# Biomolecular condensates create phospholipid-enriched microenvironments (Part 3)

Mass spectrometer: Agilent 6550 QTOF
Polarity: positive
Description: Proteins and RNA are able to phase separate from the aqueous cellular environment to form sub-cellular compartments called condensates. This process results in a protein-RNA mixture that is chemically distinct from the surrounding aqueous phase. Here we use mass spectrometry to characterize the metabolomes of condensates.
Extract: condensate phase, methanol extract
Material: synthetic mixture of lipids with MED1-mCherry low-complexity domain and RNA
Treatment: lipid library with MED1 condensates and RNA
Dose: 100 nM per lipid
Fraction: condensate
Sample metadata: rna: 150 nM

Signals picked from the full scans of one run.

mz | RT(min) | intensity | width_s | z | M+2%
436.342 | 0.36 | 1.3e3 | 19 | - | -
107.085 | 0.38 | 1.5e3 | 16 | - | -
234.184 | 0.38 | 1.5e3 | 4 | - | -
415.360 | 0.38 | 1.4e3 | 22 | - | -
566.512 | 0.38 | 1.1e3 | 6 | - | -
363.288 | 0.38 | 1.0e3 | 9 | - | -
204.159 | 0.39 | 1.5e3 | 15 | - | -
143.071 | 0.41 | 1.7e3 | 12 | - | -
458.347 | 0.41 | 1.5e3 | 16 | - | -
438.397 | 0.41 | 1.3e3 | 13 | - | -
398.293 | 0.41 | 1.2e3 | 13 | - | -
154.123 | 0.42 | 1.7e3 | 9 | - | -
240.168 | 0.42 | 1.5e3 | 17 | - | -
335.221 | 0.42 | 1.4e3 | 14 | - | -
81.070 | 0.42 | 1.1e3 | 10 | - | -
93.070 | 0.44 | 1.5e3 | 22 | - | -
385.311 | 0.46 | 1.8e3 | 8 | - | -
383.288 | 0.46 | 1.6e3 | 10 | - | -
395.316 | 0.46 | 1.4e3 | 9 | - | -
145.086 | 0.46 | 1.4e3 | 13 | - | -
514.443 | 0.46 | 1.4e3 | 10 | - | -
212.171 | 0.46 | 1.3e3 | 20 | - | -
259.208 | 0.46 | 1.2e3 | 10 | - | -
271.157 | 0.46 | 1.1e3 | 11 | - | -
147.117 | 0.46 | 1.1e3 | 12 | - | -
355.289 | 0.47 | 3.6e3 | 14 | - | -
343.302 | 0.47 | 2.5e3 | 22 | - | -
430.316 | 0.47 | 1.8e3 | 8 | - | -
374.325 | 0.47 | 1.7e3 | 11 | - | -
510.520 | 0.47 | 1.6e3 | 8 | - | -
402.285 | 0.47 | 1.6e3 | 8 | - | -
470.453 | 0.47 | 1.4e3 | 7 | - | -
444.331 | 0.47 | 1.4e3 | 9 | - | -
250.183 | 0.47 | 1.3e3 | 11 | - | -
410.403 | 0.49 | 1.5e3 | 12 | - | -
295.190 | 0.49 | 1.3e3 | 6 | - | -
332.280 | 0.51 | 1.5e3 | 14 | - | -
125.059 | 0.51 | 1.1e3 | 13 | - | -
386.360 | 0.52 | 1.6e3 | 22 | - | -
198.154 | 0.52 | 1.2e3 | 5 | - | -
279.160 | 0.61 | 4.6e4 | 43 | - | -
209.189 | 0.61 | 3.5e4 | 42 | - | -
171.138 | 0.61 | 3.4e4 | 43 | - | -
239.163 | 0.61 | 3.2e4 | 19 | - | -
433.103 | 0.61 | 3.1e4 | 4 | - | -
952.172 | 0.62 | 2.9e4 | 4 | - | -
241.216 | 0.64 | 4.9e4 | 43 | - | -
308.187 | 0.64 | 2.4e4 | 5 | - | -
209.156 | 0.66 | 4.5e4 | 43 | - | -
641.108 | 0.66 | 3.2e4 | 16 | - | -
224.165 | 0.66 | 3.1e4 | 42 | - | -
354.286 | 0.66 | 2.5e4 | 11 | - | -
227.200 | 0.67 | 4.4e4 | 43 | - | -
203.106 | 0.67 | 2.9e4 | 42 | - | -
253.264 | 0.69 | 3.2e4 | 16 | - | -
299.258 | 0.69 | 2.4e4 | 9 | - | -
331.054 | 0.72 | 4.4e4 | 42 | - | -
236.165 | 0.74 | 3.3e4 | 42 | - | -
143.082 | 0.81 | 4.0e4 | 15 | - | -
213.185 | 0.85 | 4.4e4 | 44 | - | -
196.170 | 0.85 | 3.0e4 | 41 | - | -
199.169 | 0.85 | 2.9e4 | 44 | - | -
222.121 | 0.87 | 2.3e4 | 26 | - | -
432.238 | 0.89 | 4.5e4 | 40 | - | -
229.144 | 0.90 | 2.1e4 | 5 | - | -
706.453 | 0.94 | 2.5e4 | 19 | - | -
934.640 | 0.95 | 3.6e4 | 18 | 1 | -
416.267 | 0.99 | 2.8e4 | 11 | - | -
336.313 | 1.00 | 4.6e4 | 13 | - | -
452.395 | 1.02 | 3.6e4 | 12 | - | -
408.369 | 1.02 | 2.3e4 | 9 | - | -
438.380 | 1.02 | 2.1e4 | 9 | - | -
319.286 | 1.04 | 3.0e4 | 13 | - | -
496.421 | 1.05 | 4.7e4 | 11 | - | -
903.378 | 1.05 | 4.3e4 | 15 | 1 | -
249.185 | 1.05 | 2.8e4 | 25 | - | -
363.312 | 1.05 | 2.6e4 | 11 | - | -
267.123 | 1.05 | 1.9e4 | 10 | - | -
265.253 | 1.05 | 1.7e4 | 15 | - | -
325.273 | 1.07 | 3.2e4 | 25 | - | -
553.275 | 1.07 | 2.5e4 | 11 | - | -
482.406 | 1.07 | 2.2e4 | 9 | - | -
328.212 | 1.07 | 1.9e4 | 10 | - | -
281.210 | 1.07 | 1.7e4 | 9 | - | -
297.242 | 1.09 | 4.7e4 | 42 | - | -
299.223 | 1.09 | 3.1e4 | 25 | - | -
195.138 | 1.09 | 2.9e4 | 42 | - | -
355.285 | 1.09 | 2.6e4 | 25 | - | -
341.269 | 1.09 | 2.5e4 | 25 | - | -
301.240 | 1.09 | 2.2e4 | 15 | - | -
330.265 | 1.09 | 2.2e4 | 20 | - | -
374.290 | 1.09 | 1.9e4 | 14 | - | -
259.158 | 1.09 | 1.9e4 | 11 | - | -
267.160 | 1.09 | 1.8e4 | 8 | - | -
239.199 | 1.09 | 1.6e4 | 6 | - | -
154.086 | 1.10 | 4.9e4 | 25 | - | -
326.203 | 1.10 | 4.6e4 | 42 | - | -
254.175 | 1.10 | 4.5e4 | 41 | - | -
283.226 | 1.10 | 4.3e4 | 42 | - | -
283.263 | 1.10 | 3.7e4 | 43 | - | -
213.149 | 1.10 | 3.6e4 | 42 | - | -
370.259 | 1.10 | 3.1e4 | 43 | - | -
327.289 | 1.10 | 3.0e4 | 25 | - | -
236.128 | 1.10 | 3.0e4 | 26 | - | -
311.294 | 1.10 | 2.8e4 | 25 | - | -
341.305 | 1.10 | 2.7e4 | 22 | - | -
327.254 | 1.10 | 2.7e4 | 25 | - | -
243.160 | 1.10 | 2.7e4 | 26 | - | -
309.171 | 1.10 | 2.5e4 | 19 | - | -
349.346 | 1.10 | 2.3e4 | 17 | - | -
355.320 | 1.10 | 2.2e4 | 14 | - | -
353.305 | 1.10 | 2.2e4 | 19 | - | -
308.188 | 1.10 | 2.1e4 | 26 | - | -
167.107 | 1.10 | 2.1e4 | 16 | - | -
372.315 | 1.10 | 2.1e4 | 24 | - | -
300.255 | 1.10 | 2.1e4 | 14 | - | -
328.287 | 1.10 | 2.0e4 | 11 | - | -
341.197 | 1.10 | 2.0e4 | 9 | - | -
342.302 | 1.10 | 1.9e4 | 12 | - | -
267.229 | 1.10 | 1.9e4 | 11 | - | -
329.271 | 1.10 | 1.9e4 | 7 | - | -
332.243 | 1.10 | 1.8e4 | 5 | - | -
281.247 | 1.10 | 1.8e4 | 6 | - | -
216.159 | 1.10 | 1.8e4 | 7 | - | -
197.117 | 1.10 | 1.7e4 | 8 | - | -
526.432 | 1.10 | 1.7e4 | 5 | - | -
367.321 | 1.10 | 1.5e4 | 4 | - | -
307.300 | 1.12 | 4.7e4 | 31 | - | -
241.181 | 1.12 | 4.7e4 | 41 | - | -
227.164 | 1.12 | 4.3e4 | 42 | - | -
311.257 | 1.12 | 4.2e4 | 41 | - | -
371.316 | 1.12 | 4.1e4 | 26 | - | -
297.279 | 1.12 | 3.8e4 | 42 | - | -
313.273 | 1.12 | 3.7e4 | 42 | - | -
271.191 | 1.12 | 3.6e4 | 42 | - | -
540.447 | 1.12 | 3.6e4 | 9 | - | -
285.207 | 1.12 | 3.5e4 | 41 | - | -
299.258 | 1.12 | 3.4e4 | 29 | - | -
313.237 | 1.12 | 3.3e4 | 41 | - | -
372.239 | 1.12 | 3.2e4 | 21 | - | -
239.158 | 1.12 | 3.2e4 | 13 | - | -
149.060 | 1.12 | 3.2e4 | 42 | - | -
271.227 | 1.12 | 2.8e4 | 25 | - | -
246.171 | 1.12 | 2.5e4 | 26 | - | -
229.144 | 1.12 | 2.4e4 | 15 | - | -
181.122 | 1.12 | 2.4e4 | 16 | - | -
339.289 | 1.12 | 2.3e4 | 23 | - | -
253.216 | 1.12 | 2.1e4 | 9 | - | -
230.175 | 1.12 | 2.1e4 | 18 | - | -
286.239 | 1.12 | 2.0e4 | 17 | - | -
210.117 | 1.12 | 2.0e4 | 9 | - | -
183.102 | 1.12 | 2.0e4 | 15 | - | -
346.259 | 1.12 | 1.9e4 | 10 | - | -
243.195 | 1.12 | 1.9e4 | 15 | - | -
244.191 | 1.12 | 1.9e4 | 7 | - | -
344.281 | 1.12 | 1.8e4 | 15 | - | -
363.362 | 1.12 | 1.8e4 | 6 | - | -
111.044 | 1.12 | 1.8e4 | 7 | - | -
309.205 | 1.12 | 1.8e4 | 4 | - | -
369.336 | 1.12 | 1.8e4 | 8 | - | -
215.128 | 1.12 | 1.8e4 | 6 | - | -
225.184 | 1.12 | 1.7e4 | 5 | - | -
585.430 | 1.12 | 1.7e4 | 6 | - | -
272.223 | 1.12 | 1.7e4 | 10 | - | -
356.318 | 1.12 | 1.7e4 | 6 | - | -
254.140 | 1.12 | 1.7e4 | 8 | - | -
275.164 | 1.12 | 1.6e4 | 6 | - | -
360.275 | 1.12 | 1.6e4 | 14 | - | -
309.280 | 1.12 | 1.6e4 | 4 | - | -
219.174 | 1.12 | 1.6e4 | 5 | - | -
255.195 | 1.14 | 4.9e4 | 42 | - | -
59.060 | 1.14 | 4.8e4 | 17 | - | -
312.189 | 1.14 | 4.5e4 | 20 | - | -
255.232 | 1.14 | 4.4e4 | 43 | - | -
276.195 | 1.14 | 4.4e4 | 22 | - | -
207.065 | 1.14 | 4.3e4 | 24 | - | -
257.176 | 1.14 | 3.5e4 | 42 | - | -
285.242 | 1.14 | 3.2e4 | 42 | - | -
267.196 | 1.14 | 2.9e4 | 25 | - | -
323.185 | 1.14 | 2.8e4 | 26 | - | -
223.169 | 1.14 | 2.4e4 | 15 | - | -
257.211 | 1.14 | 2.3e4 | 25 | - | -
199.134 | 1.14 | 2.3e4 | 19 | - | -
284.295 | 1.14 | 2.2e4 | 9 | - | -
161.096 | 1.14 | 2.2e4 | 16 | - | -
211.133 | 1.14 | 2.2e4 | 17 | - | -
163.075 | 1.14 | 2.1e4 | 12 | - | -
253.180 | 1.14 | 2.0e4 | 16 | - | -
256.263 | 1.14 | 2.0e4 | 6 | - | -
325.310 | 1.14 | 2.0e4 | 14 | - | -
343.287 | 1.14 | 1.8e4 | 7 | - | -
316.250 | 1.14 | 1.8e4 | 9 | - | -
287.227 | 1.14 | 1.8e4 | 8 | - | -
265.181 | 1.14 | 1.7e4 | 11 | - | -
95.085 | 1.14 | 1.6e4 | 4 | - | -
273.208 | 1.14 | 1.6e4 | 5 | - | -
222.149 | 1.14 | 1.6e4 | 6 | - | -
386.328 | 1.14 | 1.5e4 | 5 | - | -
592.372 | 1.14 | 1.5e4 | 4 | - | -
239.161 | 1.15 | 3.4e4 | 32 | - | -
584.473 | 1.15 | 2.9e4 | 4 | - | -
317.056 | 1.15 | 2.8e4 | 21 | - | -
314.271 | 1.15 | 2.4e4 | 24 | - | -
251.199 | 1.15 | 2.1e4 | 17 | - | -
327.078 | 1.15 | 1.7e4 | 5 | - | -
197.154 | 1.15 | 1.5e4 | 4 | - | -
623.328 | 1.17 | 3.1e4 | 8 | - | -
518.340 | 1.17 | 2.3e4 | 4 | - | -
368.255 | 1.20 | 3.9e4 | 41 | - | -
342.227 | 1.22 | 2.9e4 | 43 | - | -
322.133 | 1.22 | 2.3e4 | 7 | - | -
308.280 | 1.22 | 2.0e4 | 16 | - | -
322.295 | 1.22 | 1.9e4 | 14 | - | -
317.082 | 1.22 | 1.8e4 | 10 | - | -
406.234 | 1.24 | 3.9e4 | 4 | - | -
381.987 | 1.24 | 3.0e4 | 5 | - | -
853.379 | 1.27 | 3.2e4 | 4 | 1 | -
739.377 | 1.27 | 2.2e4 | 5 | - | -
711.345 | 1.28 | 2.4e4 | 7 | - | -
219.175 | 1.28 | 2.1e4 | 8 | - | -
683.314 | 1.30 | 2.0e4 | 7 | 1 | -
30.553 | 1.30 | 9.9e3 | 5 | - | -
1336.578 | 1.30 | 9.2e3 | 4 | 2 | -
438.380 | 1.30 | 6.7e3 | 6 | - | -
526.432 | 1.30 | 6.4e3 | 6 | - | -
907.350 | 1.30 | 6.1e3 | 6 | - | -
1342.926 | 1.32 | 2.9e4 | 5 | 1 | 45
943.422 | 1.32 | 2.8e4 | 9 | 1 | 22
902.898 | 1.32 | 2.2e4 | 6 | - | -
655.285 | 1.32 | 1.6e4 | 6 | 1 | -
31.556 | 1.32 | 1.5e4 | 5 | - | -
31.497 | 1.32 | 1.4e4 | 5 | - | -
31.616 | 1.32 | 1.2e4 | 4 | - | -
1325.900 | 1.32 | 1.1e4 | 4 | 1 | -
712.470 | 1.32 | 1.0e4 | 4 | - | -
30.612 | 1.32 | 9.5e3 | 4 | - | -
708.512 | 1.32 | 8.3e3 | 5 | - | -
482.407 | 1.32 | 7.3e3 | 6 | - | -
233.190 | 1.32 | 6.6e3 | 6 | - | -
623.387 | 1.33 | 3.4e4 | 6 | 1 | -
695.445 | 1.33 | 2.5e4 | 6 | 1 | -
586.439 | 1.33 | 2.0e4 | 6 | 1 | -
607.392 | 1.33 | 1.4e4 | 6 | 1 | -
221.153 | 1.33 | 9.8e3 | 6 | - | -
1220.544 | 1.33 | 9.1e3 | 4 | 2 | -
679.449 | 1.33 | 8.2e3 | 4 | - | -
657.297 | 1.33 | 6.2e3 | 4 | - | -
468.393 | 1.33 | 5.6e3 | 4 | - | -
275.165 | 1.35 | 3.3e4 | 6 | 1 | -
127.148 | 1.35 | 2.7e4 | 5 | - | -
647.459 | 1.35 | 1.5e4 | 6 | 1 | -
611.365 | 1.35 | 1.4e4 | 5 | 1 | -
627.251 | 1.35 | 1.3e4 | 5 | - | -
461.363 | 1.35 | 1.2e4 | 5 | - | -
611.184 | 1.35 | 1.1e4 | 4 | - | -
547.459 | 1.35 | 9.3e3 | 4 | - | -
476.305 | 1.35 | 6.7e3 | 5 | - | -
253.216 | 1.35 | 6.1e3 | 5 | - | -
685.436 | 1.35 | 6.0e3 | 5 | - | -
457.288 | 1.37 | 4.0e4 | 3 | - | -
431.316 | 1.37 | 3.8e4 | 4 | - | -
307.194 | 1.37 | 2.7e4 | 4 | - | -
450.323 | 1.37 | 2.2e4 | 4 | - | -
141.127 | 1.37 | 1.9e4 | 4 | - | -
71.085 | 1.37 | 1.4e4 | 4 | - | -
85.101 | 1.37 | 1.2e4 | 5 | - | -
583.388 | 1.37 | 1.2e4 | 4 | - | -
464.337 | 1.37 | 1.2e4 | 4 | - | -
363.253 | 1.37 | 9.7e3 | 4 | - | -
489.316 | 1.37 | 8.0e3 | 4 | - | -
289.180 | 1.37 | 7.7e3 | 4 | - | -
424.365 | 1.37 | 7.3e3 | 5 | - | -
309.205 | 1.37 | 6.3e3 | 6 | - | -
208.135 | 1.37 | 5.5e3 | 5 | - | -
251.047 | 1.38 | 2.6e4 | 4 | - | -
561.488 | 1.38 | 2.6e4 | 3 | - | -
467.279 | 1.38 | 1.9e4 | 4 | - | -
409.281 | 1.40 | 4.0e4 | 4 | - | -
133.101 | 1.40 | 4.0e4 | 4 | - | -
411.288 | 1.40 | 3.2e4 | 4 | - | -
198.185 | 1.43 | 3.9e4 | 10 | - | -
191.143 | 1.43 | 2.3e4 | 4 | - | -
310.310 | 1.47 | 4.3e4 | 12 | - | -
668.351 | 1.47 | 3.6e4 | 4 | - | -
819.476 | 1.48 | 4.2e4 | 6 | - | -
284.293 | 1.48 | 3.3e4 | 9 | - | -
623.332 | 1.50 | 4.7e4 | 6 | - | -
387.191 | 1.52 | 4.7e4 | 8 | - | -
256.263 | 1.52 | 4.2e4 | 7 | - | -
432.239 | 1.52 | 2.8e4 | 11 | - | -
350.323 | 1.53 | 4.4e4 | 9 | - | -
409.281 | 1.53 | 2.2e4 | 5 | - | -
414.321 | 1.55 | 4.8e4 | 6 | - | -
422.383 | 1.55 | 4.1e4 | 6 | - | -
298.273 | 1.55 | 3.5e4 | 10 | - | -
354.335 | 1.55 | 3.1e4 | 11 | - | -
508.457 | 1.57 | 4.2e4 | 5 | - | -
391.341 | 1.57 | 3.1e4 | 5 | - | -
372.345 | 1.57 | 2.1e4 | 5 | - | -
471.284 | 1.57 | 2.1e4 | 8 | - | -
370.331 | 1.58 | 3.5e4 | 9 | - | -
263.235 | 1.58 | 3.1e4 | 8 | - | -
256.227 | 1.58 | 2.6e4 | 7 | - | -
386.325 | 1.60 | 2.1e4 | 8 | - | -
211.169 | 1.62 | 3.0e4 | 7 | - | -
193.158 | 1.62 | 2.6e4 | 6 | - | -
254.175 | 1.62 | 2.1e4 | 6 | - | -
109.100 | 1.62 | 1.8e4 | 8 | - | -
242.211 | 1.62 | 1.6e4 | 5 | - | -
255.230 | 1.62 | 1.5e4 | 5 | - | -
334.310 | 1.62 | 1.5e4 | 4 | - | -
171.137 | 1.62 | 1.2e4 | 4 | - | -
211.133 | 1.62 | 1.1e4 | 5 | - | -
321.263 | 1.63 | 3.4e4 | 4 | - | -
471.378 | 1.63 | 3.3e4 | 7 | - | -
260.165 | 1.63 | 3.2e4 | 7 | - | -
312.253 | 1.63 | 3.1e4 | 6 | - | -
244.226 | 1.63 | 2.6e4 | 4 | - | -
123.080 | 1.63 | 2.5e4 | 10 | - | -
314.269 | 1.63 | 2.4e4 | 7 | - | -
317.056 | 1.63 | 2.3e4 | 7 | - | -
254.211 | 1.63 | 2.1e4 | 6 | - | -
344.315 | 1.63 | 2.1e4 | 4 | - | -
429.229 | 1.63 | 2.1e4 | 5 | - | -
272.222 | 1.63 | 2.1e4 | 5 | - | -
95.085 | 1.63 | 2.0e4 | 38 | - | -
239.159 | 1.63 | 1.7e4 | 7 | - | -
629.153 | 1.63 | 1.7e4 | 4 | - | -
436.365 | 1.63 | 1.6e4 | 4 | - | -
241.215 | 1.63 | 1.6e4 | 6 | - | -
89.070 | 1.63 | 1.5e4 | 4 | - | -
307.201 | 1.63 | 1.5e4 | 5 | - | -
213.184 | 1.63 | 1.4e4 | 6 | - | -
197.153 | 1.63 | 1.4e4 | 4 | - | -
339.294 | 1.63 | 1.4e4 | 4 | - | -
241.182 | 1.63 | 1.3e4 | 5 | - | -
213.149 | 1.63 | 1.3e4 | 5 | - | -
269.246 | 1.63 | 1.3e4 | 6 | - | -
169.086 | 1.63 | 1.3e4 | 5 | - | -
291.260 | 1.63 | 1.2e4 | 4 | - | -
283.226 | 1.63 | 1.1e4 | 5 | - | -
384.311 | 1.63 | 1.1e4 | 4 | - | -
311.256 | 1.63 | 1.1e4 | 5 | - | -
323.186 | 1.63 | 9.8e3 | 4 | - | -
200.165 | 1.65 | 3.2e4 | 5 | - | -
608.473 | 1.65 | 3.2e4 | 4 | - | -
473.298 | 1.65 | 2.8e4 | 4 | - | -
383.984 | 1.65 | 1.7e4 | 5 | - | -
309.210 | 1.65 | 1.4e4 | 8 | - | -
97.064 | 1.65 | 1.4e4 | 7 | - | -
773.587 | 1.65 | 1.4e4 | 4 | - | -
299.261 | 1.65 | 1.3e4 | 5 | - | -
173.082 | 1.65 | 1.2e4 | 4 | - | -
137.096 | 1.65 | 1.1e4 | 5 | - | -
868.648 | 1.67 | 3.9e4 | 4 | - | -
897.669 | 1.67 | 3.8e4 | 4 | - | -
285.205 | 1.67 | 1.8e4 | 5 | - | -
346.010 | 1.67 | 1.6e4 | 5 | - | -
183.101 | 1.67 | 1.4e4 | 6 | - | -
242.177 | 1.67 | 1.4e4 | 6 | - | -
781.585 | 1.68 | 4.0e4 | 3 | - | -
752.563 | 1.68 | 4.0e4 | 3 | - | -
723.543 | 1.68 | 3.8e4 | 3 | - | -
839.626 | 1.68 | 3.6e4 | 4 | - | -
810.606 | 1.68 | 3.5e4 | 4 | - | -
437.371 | 1.68 | 2.5e4 | 5 | - | -
292.227 | 1.68 | 2.1e4 | 7 | - | -
774.586 | 1.68 | 2.0e4 | 5 | - | -
172.133 | 1.70 | 3.0e4 | 6 | - | -
740.550 | 1.70 | 2.6e4 | 12 | - | -
792.577 | 1.72 | 4.3e4 | 10 | - | -
766.556 | 1.72 | 2.9e4 | 11 | - | -
764.545 | 1.72 | 2.8e4 | 8 | - | -
563.504 | 1.72 | 2.5e4 | 8 | - | -
775.552 | 1.72 | 2.4e4 | 10 | - | -
721.506 | 1.72 | 1.5e4 | 10 | - | -
678.479 | 1.73 | 4.8e4 | 5 | - | -
686.542 | 1.73 | 3.7e4 | 4 | - | -
444.379 | 1.73 | 2.0e4 | 18 | - | -
943.421 | 1.73 | 2.0e4 | 6 | - | -
224.165 | 1.73 | 1.8e4 | 5 | - | -
675.424 | 1.73 | 1.3e4 | 5 | - | -
187.071 | 1.75 | 4.2e4 | 23 | - | -
281.249 | 1.75 | 3.0e4 | 31 | - | -
902.395 | 1.75 | 2.6e4 | 23 | 1 | -
887.375 | 1.75 | 1.5e4 | 19 | - | -
514.396 | 1.76 | 4.6e4 | 4 | - | -
664.459 | 1.76 | 2.8e4 | 29 | - | -
177.088 | 1.76 | 2.3e4 | 37 | - | -
722.506 | 1.80 | 4.7e4 | 5 | - | -
730.567 | 1.80 | 3.8e4 | 4 | - | -
150.988 | 1.80 | 3.5e4 | 15 | - | -
251.187 | 1.80 | 2.0e4 | 5 | - | -
558.424 | 1.81 | 3.2e4 | 6 | - | -
573.181 | 1.83 | 2.7e4 | 6 | - | -
590.207 | 1.83 | 2.7e4 | 6 | - | -
788.610 | 1.85 | 4.8e4 | 8 | 1 | -
329.096 | 1.88 | 2.8e4 | 25 | - | -
544.408 | 1.88 | 1.7e4 | 5 | - | -
314.096 | 1.88 | 1.5e4 | 27 | - | -
